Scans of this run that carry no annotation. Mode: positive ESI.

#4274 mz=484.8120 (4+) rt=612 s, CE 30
> 134.0890|10
> 146.0939|17
> 155.0991|23
> 164.1046|6
> 168.1071|9
> 175.0965|8
> 177.1122|100
> 177.6138|6
> 178.1154|7
> 199.1255|37
> 199.6276|8
> 207.6386|11
> 221.1387|53
> 221.6407|9
> 229.6520|19
> 239.1490|7
> 243.1518|31
> 251.6648|15
> 252.1669|7
> 256.1640|9
> 265.1648|20
> 270.8394|15
> 273.6773|16
> 283.1749|10
> 285.5150|9
> 295.6907|9
> 300.1913|11
> 300.5249|6
> 309.1914|7
> 327.2012|8
> 353.2168|7
> 476.2986|10
> 476.5486|10
> 547.3325|7
> 591.3607|11
> 635.3889|9

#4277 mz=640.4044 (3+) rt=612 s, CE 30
> 133.0860|100
> 134.0891|5
> 146.0937|9
> 155.0991|8
> 175.0967|5
> 177.1123|54
> 199.1255|14
> 207.6389|10
> 221.1388|31
> 229.6521|16
> 243.1520|14
> 251.6653|16
> 265.1649|10
> 270.8407|5
> 273.6782|12
> 283.1754|6
> 285.5156|7
> 291.1915|5
> 295.6917|8
> 300.1916|6
> 305.8675|6
> 309.1916|5
> 320.5429|5
> 629.0537|15
> 629.3897|7
> 634.7301|35
> 635.0640|25
> 635.3982|12
> 640.4050|22
> 775.4824|6
> 797.4994|6
> 819.5123|8
> 841.5229|8
> 842.0259|6
> 863.5385|6
> 916.5703|5

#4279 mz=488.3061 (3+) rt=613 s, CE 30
> 102.0677|18
> 117.0546|7
> 117.0910|7
> 124.0807|11
> 131.0704|9
> 133.0860|100
> 134.0895|5
> 146.0945|4
> 149.0235|5
> 155.0993|11
> 175.0963|5
> 177.1123|51
> 193.0498|19
> 199.1257|21
> 205.1076|14
> 207.6388|5
> 221.1388|29
> 221.6401|6
> 229.6517|10
> 237.0764|7
> 243.1521|13
> 243.6498|7
> 251.6651|10
> 265.1650|10
> 265.6628|7
> 273.6779|7
> 283.1751|7
> 300.1922|4
> 467.6240|12
> 467.9585|11
> 473.3015|7
> 473.6348|5
> 482.9663|5
> 591.3633|7
> 635.3918|5
> 723.4442|5

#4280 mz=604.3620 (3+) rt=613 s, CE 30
> 129.0545|5
> 131.0703|16
> 133.0860|100
> 134.0889|4
> 146.0939|9
> 147.0655|6
> 155.0990|10
> 164.1044|3
> 168.1070|6
> 175.0966|10
> 177.1123|57
> 184.1017|5
> 190.1207|3
> 191.0918|6
> 199.1254|23
> 199.6272|5
> 206.1152|5
> 207.6393|4
> 219.1233|4
> 221.1388|34
> 221.6410|4
> 229.6521|8
> 235.1183|6
> 236.6415|4
> 243.1518|14
> 243.6525|4
> 250.1408|5
> 251.6651|5
> 258.6553|3
> 265.1650|10
> 273.6787|4
> 283.1753|8
> 285.5172|4
> 309.1906|4
> 327.2007|5
> 353.2159|4

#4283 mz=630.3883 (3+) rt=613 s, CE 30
> 131.0704|13
> 133.0860|100
> 134.0895|8
> 146.0939|7
> 147.0654|12
> 155.0992|9
> 175.0966|9
> 177.1123|50
> 178.1154|6
> 191.0914|10
> 199.1254|13
> 199.6272|5
> 207.6391|5
> 221.1388|26
> 221.6406|7
> 229.6520|12
> 236.6414|4
> 243.1522|11
> 243.6535|5
> 251.6651|10
> 258.6547|6
> 265.1649|7
> 270.8408|4
> 273.6779|6
> 280.6680|4
> 283.1746|6
> 285.5161|4
> 302.6812|4
> 613.0360|6
> 613.3707|7
> 618.7114|23
> 619.0443|20
> 619.3789|12
> 624.7143|10
> 625.0488|6
> 630.3899|23

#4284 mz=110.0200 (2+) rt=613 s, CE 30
> 67.9988|100
> 69.0077|13
> 69.8083|14
> 97.4220|30
> 97.4285|29
> 115.5832|12
> 177.3888|12
> 179.1437|14

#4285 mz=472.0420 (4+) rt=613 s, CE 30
> 131.0702|6
> 133.0860|100
> 134.0892|6
> 146.0940|14
> 146.5959|2
> 153.5997|2
> 155.0992|19
> 155.6010|3
> 164.1046|7
> 166.6073|2
> 168.1072|8
> 175.0966|5
> 177.1123|58
> 177.6141|4
> 178.1160|3
> 190.1200|4
> 197.6253|2
> 199.1254|23
> 199.6272|6
> 207.6388|2
> 221.1387|30
> 221.6405|4
> 229.6519|3
> 239.1494|3
> 243.1517|13
> 243.6532|2
> 265.1647|7
> 283.1754|7
> 309.1921|2
> 327.2023|4
> 353.2188|2
> 371.2278|3
> 415.2550|3
> 459.2809|2
> 503.3091|2
> 547.3347|2

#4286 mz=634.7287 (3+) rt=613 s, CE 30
> 131.0703|8
> 133.0860|100
> 134.0893|4
> 146.0938|7
> 155.0992|11
> 164.1043|4
> 168.1069|4
> 175.0970|6
> 177.1123|59
> 199.1254|19
> 199.6267|4
> 207.6389|8
> 221.1388|36
> 221.6403|6
> 229.6522|18
> 243.1518|17
> 243.6531|4
> 251.6650|16
> 256.1642|4
> 265.1648|10
> 270.8404|7
> 273.6781|10
> 283.1755|7
> 285.5159|6
> 295.6909|6
> 300.1909|4
> 309.1907|5
> 327.2020|6
> 353.2169|5
> 397.2440|4
> 797.4995|4
> 819.5108|4
> 841.5255|4
> 872.5428|5
> 916.5690|4
> 960.5942|4

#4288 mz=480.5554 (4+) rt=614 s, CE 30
> 133.0860|100
> 134.0894|6
> 146.0939|10
> 155.0992|15
> 164.1046|5
> 168.1070|7
> 175.0964|6
> 177.1123|64
> 177.6139|3
> 178.1154|4
> 193.0498|8
> 199.1255|27
> 199.6270|6
> 207.6388|7
> 221.1387|41
> 221.6406|6
> 229.6522|11
> 237.0761|6
> 243.1517|17
> 243.6538|4
> 251.6651|10
> 256.1646|4
> 265.1649|12
> 270.8400|5
> 273.6781|6
> 283.1757|8
> 285.5155|6
> 295.6919|4
> 300.1916|4
> 309.1915|4
> 327.2019|6
> 353.2167|5
> 371.2271|4
> 547.3370|5
> 591.3649|4
> 635.3905|4

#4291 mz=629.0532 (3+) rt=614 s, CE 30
> 131.0704|7
> 133.0860|100
> 134.0893|5
> 146.0937|8
> 153.5995|3
> 155.0993|14
> 164.1047|4
> 168.1069|5
> 175.0966|5
> 177.1123|61
> 177.6137|3
> 178.1155|3
> 190.1199|3
> 199.1254|26
> 199.6271|4
> 207.6390|6
> 219.1231|3
> 221.1388|39
> 221.6406|6
> 229.6524|9
> 239.1495|3
> 243.1519|19
> 243.6540|4
> 251.6650|8
> 256.1649|4
> 265.1649|13
> 270.8399|5
> 273.6782|5
> 283.1752|7
> 285.5159|4
> 309.1908|4
> 327.2016|5
> 353.2166|4
> 397.2420|4
> 811.4924|3
> 960.5961|3

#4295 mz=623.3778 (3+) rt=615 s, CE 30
> 131.0703|7
> 133.0859|100
> 133.5877|2
> 134.0891|5
> 146.0939|13
> 153.5999|3
> 155.0990|22
> 155.6010|3
> 159.1013|2
> 164.1048|7
> 168.1067|7
> 175.0966|7
> 175.6126|2
> 177.1121|69
> 177.6138|5
> 178.1154|4
> 186.1176|2
> 190.1198|5
> 197.6257|2
> 199.1254|32
> 199.6270|5
> 219.1230|2
> 221.1386|36
> 221.6404|5
> 239.1491|3
> 243.1518|12
> 243.6539|2
> 265.1652|9
> 283.1754|8
> 309.1910|3
> 327.2024|5
> 353.2170|2
> 371.2289|3
> 397.2451|2
> 415.2568|1
> 468.2137|1

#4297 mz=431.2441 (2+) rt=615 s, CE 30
> 67.9526|5
> 87.0441|3
> 88.0231|11
> 89.0598|55
> 97.4248|4
> 110.0363|100
> 110.5379|11
> 133.0858|26
> 149.0234|7
> 154.0623|5
> 176.0758|7
> 177.1123|8
> 193.0495|20
> 229.1069|5
> 237.0759|12
> 239.1498|5
> 251.1205|10
> 251.6221|3
> 273.1332|17
> 273.6349|5
> 281.1020|25
> 281.6469|3
> 282.1061|4
> 283.1752|4
> 295.1472|18
> 295.6485|5
> 303.6595|6
> 317.1598|10
> 325.1280|21
> 325.6720|4
> 369.1550|18
> 370.1574|3
> 413.1802|8
> 414.2184|27
> 414.7191|12
> 422.7297|5

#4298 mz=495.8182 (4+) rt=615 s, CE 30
> 146.0937|19
> 155.0991|24
> 164.1042|9
> 168.1069|9
> 175.0967|7
> 177.1121|100
> 178.1155|6
> 199.1252|37
> 207.6388|12
> 221.1385|59
> 221.6404|12
> 229.6520|19
> 243.1517|31
> 243.6526|7
> 251.6646|18
> 252.1671|5
> 256.1645|8
> 265.1647|19
> 270.8399|14
> 271.1734|8
> 273.6780|13
> 283.1757|10
> 285.5154|12
> 295.6908|10
> 300.1923|10
> 309.1912|6
> 327.2015|7
> 353.2174|7
> 487.3068|16
> 487.5559|13
> 487.8060|6
> 547.3367|6
> 591.3617|8
> 634.8907|5
> 635.3926|8
> 696.4342|6

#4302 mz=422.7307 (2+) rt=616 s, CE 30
> 68.9646|8
> 73.0292|6
> 73.0653|3
> 87.0443|4
> 88.0234|13
> 89.0598|58
> 90.0632|3
> 97.4270|3
> 103.0388|3
> 107.0858|3
> 110.0363|100
> 110.5383|12
> 133.0861|26
> 137.0601|5
> 149.0237|7
> 176.0751|4
> 177.1120|6
> 193.0494|22
> 198.0886|4
> 229.1071|4
> 237.0765|8
> 251.1201|11
> 251.6219|6
> 273.1336|16
> 281.1026|21
> 283.1740|4
> 295.1462|16
> 317.1602|7
> 325.1290|22
> 339.1743|4
> 351.2330|12
> 369.1544|15
> 369.2437|10
> 387.2536|7
> 405.2644|32
> 413.1806|7

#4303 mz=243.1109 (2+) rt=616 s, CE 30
> 55.0185|10
> 55.0549|15
> 57.0706|7
> 58.9957|19
> 61.0113|5
> 62.9905|22
> 67.0548|8
> 67.9435|8
> 69.0704|10
> 70.0293|7
> 73.0289|42
> 81.0701|10
> 85.0108|6
> 86.9901|20
> 88.0394|100
> 89.0055|7
> 91.0544|5
> 93.0699|5
> 95.0857|5
> 97.0105|6
> 99.0262|11
> 101.0056|4
> 105.0005|11
> 127.0211|24
> 129.0704|5
> 137.0418|5
> 146.0563|9
> 148.0264|8
> 153.0639|6
> 155.0343|5
> 161.0425|5
> 175.0584|5
> 190.0734|5
> 234.5974|10
> 259.1520|8
> 334.1837|12

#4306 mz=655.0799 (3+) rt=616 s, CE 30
> 146.0939|12
> 155.0992|20
> 175.0966|10
> 177.1122|100
> 199.1254|30
> 207.6387|16
> 221.1386|57
> 221.6405|9
> 229.6521|33
> 243.1517|24
> 251.6647|27
> 265.1649|18
> 270.8401|8
> 273.6780|22
> 283.1750|12
> 285.5155|13
> 295.6913|12
> 317.7049|8
> 327.2020|8
> 353.2170|9
> 643.7291|9
> 644.0645|13
> 649.4050|43
> 649.7394|63
> 650.0738|28
> 650.4052|10
> 655.0801|31
> 775.4849|9
> 819.5120|9
> 820.0120|9
> 841.5226|10
> 842.0262|13
> 863.5374|12
> 864.0368|11
> 886.0521|9
> 1004.6181|8

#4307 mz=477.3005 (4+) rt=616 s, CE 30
> 133.0859|100
> 134.0892|7
> 146.0939|12
> 147.0650|5
> 155.0990|15
> 164.1044|4
> 168.1071|6
> 175.0965|7
> 177.1122|62
> 177.6142|3
> 178.1157|4
> 191.0919|5
> 199.1253|21
> 199.6267|4
> 207.6389|3
> 219.1232|3
> 221.1387|29
> 221.6395|5
> 228.1283|5
> 229.6520|6
> 235.1177|4
> 236.6414|4
> 239.1499|3
> 243.1514|10
> 243.6523|3
> 250.1411|4
> 251.6642|5
> 258.6543|6
> 265.1647|9
> 270.8403|4
> 273.6783|3
> 280.6677|3
> 283.1750|6
> 309.1916|4
> 327.2015|4
> 708.4149|4

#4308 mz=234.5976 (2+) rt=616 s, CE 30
> 55.0185|19
> 55.0549|24
> 57.0706|12
> 58.9956|44
> 61.0113|9
> 62.9905|51
> 67.0548|15
> 67.9612|19
> 69.0704|17
> 70.0293|8
> 71.0133|9
> 73.0289|75
> 79.0546|8
> 81.0701|20
> 85.0107|10
> 86.9901|33
> 88.0394|100
> 89.0057|9
> 91.0543|10
> 93.0699|10
> 95.0856|9
> 97.0107|11
> 97.4245|8
> 99.0262|29
> 101.0057|11
> 105.0006|17
> 105.0700|9
> 117.0700|7
> 123.0260|8
> 127.0212|39
> 129.0700|12
> 146.0559|7
> 148.0264|10
> 149.0423|9
> 175.0580|7
> 334.1831|23

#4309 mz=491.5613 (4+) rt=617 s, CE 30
> 146.0937|17
> 155.0990|24
> 164.1046|9
> 168.1069|10
> 175.0965|8
> 177.1122|100
> 177.6139|6
> 178.1155|6
> 199.1253|42
> 199.6270|9
> 207.6388|10
> 221.1386|63
> 221.6402|9
> 229.6519|18
> 239.1493|5
> 243.1517|31
> 243.6535|6
> 251.6649|14
> 256.1646|8
> 265.1649|19
> 270.8399|9
> 273.6783|10
> 283.1755|12
> 285.5154|9
> 287.1788|4
> 295.6911|6
> 300.1909|7
> 309.1912|7
> 327.2015|7
> 353.2173|7
> 371.2271|5
> 397.2431|5
> 547.3353|6
> 591.3646|7
> 635.3879|7
> 696.4362|5

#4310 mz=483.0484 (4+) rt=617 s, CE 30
> 133.0859|100
> 133.5876|3
> 134.0891|6
> 146.0939|13
> 146.5954|3
> 153.5995|2
> 155.0991|19
> 155.6009|4
> 164.1044|7
> 168.1071|9
> 175.0964|5
> 177.1122|61
> 177.6136|4
> 178.1157|5
> 190.1198|4
> 193.0496|5
> 199.1253|27
> 199.6268|5
> 221.1386|33
> 221.6402|6
> 229.6515|5
> 237.0760|6
> 238.0794|2
> 239.1485|3
> 243.1518|14
> 243.6527|4
> 251.6651|4
> 265.1646|9
> 283.1753|7
> 309.1917|3
> 327.2015|4
> 353.2179|3
> 371.2288|4
> 415.2543|3
> 459.2787|2
> 503.3073|3

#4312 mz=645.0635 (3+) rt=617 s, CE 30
> 133.0859|100
> 134.0892|8
> 146.0938|7
> 147.0652|11
> 155.0991|9
> 175.0965|10
> 177.1122|53
> 178.1153|5
> 191.0915|8
> 199.1253|16
> 199.6268|5
> 207.6389|7
> 221.1386|28
> 221.6404|6
> 229.6518|10
> 235.1177|5
> 243.1514|13
> 243.6530|4
> 251.6651|11
> 258.6543|5
> 265.1649|8
> 273.6777|8
> 280.6673|4
> 283.1742|5
> 295.6926|4
> 305.8672|4
> 327.2001|4
> 627.7097|5
> 633.3859|18
> 633.7183|17
> 634.0524|9
> 639.3895|15
> 639.7242|9
> 640.0574|5
> 645.0646|28
> 826.5010|4

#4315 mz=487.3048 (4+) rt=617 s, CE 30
> 134.0892|9
> 146.0939|19
> 155.0992|24
> 164.1045|7
> 168.1070|10
> 175.0968|10
> 177.1123|100
> 177.6147|5
> 178.1156|6
> 190.1203|5
> 199.1254|42
> 199.6273|8
> 207.6386|8
> 221.1387|56
> 221.6407|9
> 229.6521|15
> 237.0757|5
> 243.1518|26
> 243.6529|6
> 251.6655|11
> 256.1643|5
> 265.1649|17
> 270.8398|5
> 273.6785|7
> 283.1754|12
> 285.5158|5
> 295.6918|4
> 300.1916|5
> 309.1917|7
> 327.2013|8
> 353.2177|6
> 371.2274|5
> 397.2459|5
> 547.3344|5
> 591.3602|6
> 635.3898|6

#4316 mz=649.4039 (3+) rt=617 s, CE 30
> 134.0892|11
> 146.0940|11
> 155.0992|18
> 175.0967|10
> 177.1123|100
> 177.6138|7
> 199.1254|34
> 199.6272|9
> 207.6390|18
> 221.1387|65
> 221.6404|10
> 229.6523|29
> 230.1546|8
> 243.1516|28
> 243.6539|8
> 251.6650|27
> 252.1670|6
> 256.1649|7
> 265.1651|16
> 273.6780|18
> 283.1753|14
> 285.5166|10
> 295.6915|11
> 300.1913|6
> 309.1903|8
> 317.7060|7
> 327.2014|9
> 353.2170|10
> 397.2439|7
> 841.5248|7
> 842.0300|7
> 855.5190|8
> 864.0374|7
> 886.0481|6
> 916.5665|6
> 960.6012|6

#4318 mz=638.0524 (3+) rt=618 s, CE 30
> 133.0860|100
> 134.0894|4
> 146.0940|10
> 146.5957|2
> 155.0992|21
> 155.6014|2
> 157.0863|2
> 159.1020|2
> 161.1176|3
> 164.1047|7
> 168.1071|7
> 175.0966|7
> 175.6130|3
> 177.1124|66
> 177.6141|4
> 178.1160|2
> 186.1181|3
> 190.1194|4
> 197.6259|4
> 199.1254|31
> 199.6272|6
> 219.1232|3
> 221.1388|40
> 221.6406|4
> 239.1490|3
> 243.1520|13
> 243.6533|3
> 250.4907|2
> 265.1645|7
> 283.1761|7
> 309.1927|2
> 327.2021|4
> 371.2288|3
> 415.2562|2
> 441.2708|2
> 503.3083|2

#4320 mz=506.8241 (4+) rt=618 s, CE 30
> 146.0938|17
> 155.0992|24
> 164.1044|10
> 168.1071|8
> 175.0965|8
> 177.1123|100
> 178.1156|6
> 199.1255|43
> 199.6275|7
> 207.6391|13
> 221.1388|66
> 221.6407|8
> 229.6523|21
> 243.1520|31
> 243.6538|8
> 251.6649|19
> 256.1649|9
> 265.1648|22
> 270.8400|13
> 273.6780|13
> 283.1758|13
> 285.5157|16
> 287.1783|7
> 295.6915|10
> 300.1923|11
> 309.1911|10
> 327.2011|8
> 353.2178|7
> 397.2440|7
> 498.3142|11
> 498.5628|10
> 547.3334|7
> 591.3604|8
> 635.3896|7
> 679.4125|7
> 740.4674|7

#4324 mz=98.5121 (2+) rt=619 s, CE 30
> 53.0394|9
> 55.0549|11
> 57.6068|7
> 57.6432|7
> 57.9356|15
> 59.6146|7
> 67.3510|6
> 67.9732|30
> 67.9771|19
> 70.0658|10
> 70.5011|7
> 71.0497|10
> 72.9377|13
> 79.0549|34
> 81.0701|100
> 81.5068|7
> 87.0042|20
> 93.2216|6
> 113.9638|18
> 121.5508|7
> 131.9746|9

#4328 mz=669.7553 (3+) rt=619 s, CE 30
> 146.0938|13
> 155.0993|17
> 175.0966|10
> 177.1122|100
> 199.1253|27
> 207.6389|18
> 221.1386|57
> 229.6520|28
> 243.1518|26
> 251.6647|28
> 265.1648|20
> 270.8401|10
> 273.6777|22
> 283.1747|12
> 285.5161|10
> 295.6911|15
> 305.8675|9
> 327.2012|9
> 353.2169|9
> 658.4059|14
> 658.7381|15
> 664.0801|72
> 664.4141|55
> 664.7461|32
> 669.7558|57
> 819.5128|12
> 820.0136|8
> 841.5245|10
> 842.0273|8
> 863.5366|14
> 864.0353|10
> 885.5491|13
> 886.0524|11
> 907.5631|13
> 929.5789|8
> 960.5969|9

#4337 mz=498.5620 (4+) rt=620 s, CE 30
> 146.0938|19
> 149.0235|11
> 155.0991|24
> 164.1043|8
> 168.1070|11
> 175.0966|9
> 177.1122|100
> 178.1152|8
> 193.0496|28
> 194.0531|8
> 199.1253|41
> 199.6270|10
> 207.6390|8
> 221.1387|64
> 221.6406|11
> 229.6520|16
> 237.0760|58
> 238.0794|27
> 243.1519|31
> 243.6537|9
> 251.6650|13
> 256.1643|7
> 265.1644|17
> 270.8399|7
> 273.6779|9
> 283.1758|12
> 285.5158|7
> 300.1914|7
> 309.1916|6
> 327.2021|7
> 353.2170|6
> 371.2299|6
> 591.3637|5
> 635.3906|5
> 740.4653|6
> 741.4693|10

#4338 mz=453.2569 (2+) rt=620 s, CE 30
> 67.9092|4
> 73.0289|3
> 87.0442|5
> 88.0232|12
> 89.0598|61
> 110.0363|100
> 110.5379|11
> 133.0859|27
> 149.0234|8
> 154.0624|4
> 176.0756|6
> 177.1123|7
> 193.0497|22
> 198.0889|3
> 229.1068|4
> 237.0758|14
> 239.1485|3
> 251.1204|8
> 255.0855|3
> 273.1335|9
> 281.1022|23
> 295.1466|13
> 295.6482|3
> 317.1599|17
> 317.6611|4
> 325.1286|21
> 325.6726|5
> 326.1323|4
> 339.1732|8
> 347.6866|4
> 369.1548|16
> 413.1800|8
> 436.2303|18
> 436.7325|9
> 444.7437|7
> 445.2458|4

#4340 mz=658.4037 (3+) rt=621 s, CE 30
> 146.0941|14
> 155.0991|22
> 164.1047|9
> 168.1067|8
> 175.0969|12
> 177.1123|100
> 190.1202|5
> 199.1254|42
> 199.6274|5
> 207.6388|12
> 219.1235|5
> 221.1388|66
> 221.6407|8
> 229.6523|16
> 239.1496|6
> 243.1520|32
> 243.6531|6
> 251.6647|11
> 256.1647|4
> 265.1649|18
> 270.8401|7
> 273.6778|7
> 283.1753|15
> 285.5166|6
> 287.1780|4
> 300.1920|5
> 309.1919|9
> 327.2018|6
> 353.2178|8
> 371.2290|4
> 397.2434|5
> 855.5200|4
> 916.5707|4
> 960.5971|4
> 1048.6510|4
> 1092.6761|4

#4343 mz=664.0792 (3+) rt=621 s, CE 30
> 146.0939|13
> 155.0992|15
> 164.1047|7
> 168.1071|8
> 175.0968|10
> 177.1122|100
> 178.1155|7
> 199.1253|36
> 199.6270|7
> 207.6388|16
> 221.1386|64
> 221.6405|7
> 229.6521|27
> 230.1534|8
> 243.1515|26
> 243.6530|8
> 251.6646|26
> 252.1662|8
> 265.1644|17
> 270.8397|9
> 273.6778|22
> 283.1754|12
> 285.5160|17
> 295.6904|10
> 300.1920|10
> 309.1910|11
> 327.2015|9
> 353.2162|11
> 371.2286|7
> 841.5251|7
> 842.0247|9
> 863.5419|7
> 864.0386|6
> 885.5515|7
> 908.0674|7
> 1048.6515|6

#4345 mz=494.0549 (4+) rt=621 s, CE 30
> 146.0939|23
> 146.5958|5
> 155.0992|26
> 155.6011|4
> 164.1046|11
> 168.1071|12
> 175.0966|9
> 177.1123|100
> 177.6146|6
> 178.1154|5
> 190.1205|6
> 197.6257|4
> 199.1255|39
> 199.6272|8
> 207.6404|6
> 212.1335|3
> 219.1235|4
> 221.1388|56
> 221.6405|6
> 222.1423|4
> 229.6521|7
> 239.1495|5
> 243.1519|25
> 243.6535|6
> 251.6653|7
> 265.1646|15
> 270.8406|4
> 283.1752|10
> 309.1912|7
> 327.2014|7
> 353.2173|4
> 371.2302|5
> 415.2560|4
> 459.2816|4
> 547.3348|4
> 591.3600|4

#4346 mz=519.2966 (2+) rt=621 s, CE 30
> 73.0289|19
> 73.0653|3
> 80.0547|6
> 87.0442|16
> 88.0232|3
> 89.0598|80
> 90.0632|5
> 102.0676|7
> 110.0363|11
> 117.0911|3
> 124.0808|3
> 131.0703|3
> 133.0860|46
> 134.0893|4
> 146.0939|2
> 149.0235|25
> 155.0990|3
> 177.1123|18
> 178.1154|3
> 193.0497|100
> 194.0530|9
> 199.1254|5
> 221.1386|8
> 229.6521|2
> 237.0760|76
> 238.0793|8
> 243.1523|3
> 281.1027|5
> 325.1286|5
> 510.7844|7
> 511.2856|3
> 767.4667|4
> 784.4889|9
> 785.4943|3
> 811.4926|3
> 828.5164|6

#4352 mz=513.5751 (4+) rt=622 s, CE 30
> 146.0938|15
> 155.0992|20
> 164.1044|7
> 168.1071|10
> 175.0969|8
> 177.1123|100
> 177.6140|5
> 178.1157|6
> 199.1255|41
> 199.6273|8
> 207.6391|11
> 221.1388|64
> 221.6403|12
> 229.6521|20
> 239.1490|5
> 243.1518|32
> 243.6530|7
> 251.6651|14
> 252.1662|5
> 256.1649|8
> 265.1651|24
> 270.8402|14
> 273.6781|12
> 283.1755|12
> 285.5159|10
> 295.6914|8
> 300.1907|8
> 300.5258|5
> 309.1907|8
> 314.8661|6
> 327.2021|8
> 353.2176|8
> 591.3607|7
> 635.3893|8
> 679.4137|6
> 696.4365|5

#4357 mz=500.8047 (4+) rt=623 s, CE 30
> 146.0939|27
> 146.5956|4
> 153.5993|4
> 155.0992|32
> 155.6008|4
> 164.1046|10
> 166.6065|3
> 168.1071|15
> 168.6091|3
> 175.0967|10
> 175.6122|4
> 177.1123|100
> 177.6140|5
> 178.1159|6
> 190.1203|5
> 197.6256|4
> 199.1254|41
> 199.6269|6
> 219.1228|4
> 221.1388|41
> 221.6408|6
> 237.0758|3
> 239.1492|5
> 243.1516|12
> 243.6533|3
> 265.1648|9
> 283.1756|13
> 309.1920|4
> 327.2014|8
> 353.2160|3
> 371.2278|6
> 415.2545|5
> 459.2811|4
> 503.3080|3
> 547.3299|3
> 591.3622|3

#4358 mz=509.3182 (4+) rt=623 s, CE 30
> 146.0939|17
> 155.0990|26
> 164.1043|7
> 168.1070|9
> 175.0964|9
> 177.1122|100
> 177.6139|5
> 178.1155|6
> 190.1202|4
> 193.0493|6
> 199.1253|37
> 199.6272|7
> 207.6390|8
> 221.1386|56
> 221.6403|9
> 229.6522|13
> 237.0762|10
> 243.1516|28
> 243.6529|5
> 251.6647|11
> 256.1643|6
> 265.1645|15
> 270.8393|6
> 273.6781|9
> 283.1751|11
> 285.5159|6
> 295.6918|5
> 300.1916|5
> 309.1911|6
> 327.2013|8
> 353.2176|6
> 371.2272|5
> 397.2443|4
> 415.2537|4
> 635.3854|5
> 784.4901|4

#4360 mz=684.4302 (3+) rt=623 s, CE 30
> 146.0938|11
> 155.0991|19
> 175.0964|11
> 177.1122|100
> 199.1252|28
> 207.6386|18
> 221.1386|53
> 229.6518|29
> 243.1517|27
> 251.6648|29
> 265.1648|18
> 273.6778|21
> 283.1755|14
> 285.5156|12
> 295.6915|12
> 300.1910|11
> 317.7042|8
> 320.5420|8
> 327.2016|8
> 353.2166|9
> 673.0791|11
> 673.4146|12
> 678.7561|69
> 679.0906|56
> 679.4241|34
> 684.4309|74
> 819.5140|9
> 841.5221|9
> 863.5406|12
> 864.0376|9
> 885.5526|14
> 886.0511|9
> 907.5638|18
> 916.5651|8
> 929.5748|9
> 1092.6681|9

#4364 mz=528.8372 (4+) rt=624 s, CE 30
> 146.0939|15
> 155.0991|23
> 164.1046|9
> 168.1069|8
> 175.0968|8
> 177.1122|100
> 199.1253|33
> 199.6271|7
> 207.6387|13
> 221.1385|61
> 221.6400|11
> 229.6518|23
> 243.1517|26
> 243.6530|7
> 251.6649|22
> 256.1645|12
> 265.1648|18
> 270.8396|13
> 273.6779|17
> 283.1745|9
> 285.5156|11
> 285.8499|9
> 295.6908|11
> 300.1917|12
> 309.1909|10
> 314.8667|9
> 317.7034|7
> 327.2014|7
> 353.2169|7
> 520.3265|14
> 520.5756|15
> 520.8273|9
> 524.8304|8
> 635.3950|9
> 652.4119|6
> 665.4160|7

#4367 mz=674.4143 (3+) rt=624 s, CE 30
> 146.0940|13
> 147.0654|15
> 155.0991|19
> 175.0965|17
> 177.1121|100
> 191.0912|13
> 199.1254|24
> 207.6389|12
> 221.1385|52
> 221.6404|9
> 229.6519|27
> 235.1180|12
> 236.6407|11
> 243.1517|24
> 251.6647|26
> 258.6546|10
> 265.1646|15
> 273.6779|22
> 280.6675|9
> 283.1754|10
> 295.6915|14
> 305.8672|10
> 662.7375|8
> 663.0676|18
> 663.4020|19
> 663.7284|10
> 668.7405|41
> 669.0746|64
> 669.4061|31
> 669.7433|10
> 674.4171|62
> 849.0173|9
> 871.0315|11
> 892.5364|10
> 893.0410|11
> 915.0595|10

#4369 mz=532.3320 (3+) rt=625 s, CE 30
> 110.0362|5
> 117.0543|6
> 117.0910|9
> 124.0806|12
> 131.0701|8
> 133.0859|100
> 134.0894|5
> 146.0938|7
> 149.0238|5
> 155.0991|10
> 175.0962|6
> 177.1122|51
> 193.0496|20
> 199.1253|18
> 205.1074|12
> 207.6387|6
> 221.1385|27
> 221.6388|5
> 229.6521|13
> 237.0759|23
> 243.1518|13
> 243.6507|9
> 251.6644|10
> 265.1645|8
> 265.6624|9
> 273.6775|9
> 283.1757|6
> 287.6760|7
> 295.6916|6
> 511.6516|11
> 511.9856|9
> 517.3259|11
> 517.6598|8
> 526.6575|9
> 679.4160|7
> 723.4398|5

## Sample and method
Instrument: Thermo Scientific Q Exactive Plus
